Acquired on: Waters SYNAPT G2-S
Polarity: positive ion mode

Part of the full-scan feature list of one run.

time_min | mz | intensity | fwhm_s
0.06 | 125.104 | 2.1e2 | 2
0.11 | 125.106 | 2.2e2 | 2
0.17 | 125.106 | 2.5e2 | 2
0.19 | 125.106 | 2.3e2 | 2
0.20 | 171.147 | 2.2e2 | 2
0.27 | 147.008 | 3.3e2 | 4
0.29 | 125.106 | 2.7e2 | 2
0.37 | 147.009 | 2.8e2 | 2
0.38 | 125.105 | 2.6e2 | 2
0.49 | 147.008 | 3.4e2 | 1
0.49 | 125.106 | 2.5e2 | 1
0.51 | 125.106 | 2.1e2 | 1
0.56 | 359.214 | 2.2e2 | 1
0.69 | 263.053 | 2.5e2 | 1
0.71 | 125.105 | 2.9e2 | 2
0.74 | 125.106 | 2.9e2 | 1
0.76 | 172.112 | 2.8e2 | 1
0.88 | 125.105 | 3.0e2 | 3
0.95 | 147.009 | 3.2e2 | 2
0.95 | 125.106 | 2.4e2 | 2
1.01 | 147.009 | 4.3e2 | 1
1.03 | 147.010 | 3.5e2 | 1
1.05 | 125.105 | 2.7e2 | 3
1.15 | 125.106 | 2.2e2 | 3
1.22 | 125.105 | 2.3e2 | 4
1.35 | 359.211 | 2.9e2 | 2
1.41 | 359.208 | 2.1e2 | 1
1.42 | 125.106 | 3.4e2 | 8
1.44 | 204.119 | 3.0e2 | 2
1.46 | 147.009 | 4.1e2 | 7
1.47 | 263.050 | 2.6e2 | 1
1.48 | 359.213 | 2.1e2 | 4
1.49 | 359.209 | 2.1e2 | 4
1.59 | 359.210 | 2.3e2 | 1
1.61 | 147.009 | 4.2e2 | 8
1.66 | 359.212 | 3.1e2 | 2
1.76 | 125.106 | 2.6e2 | 1
1.78 | 147.010 | 2.2e2 | 1
1.83 | 359.211 | 2.2e2 | 1
1.85 | 125.105 | 3.4e2 | 1
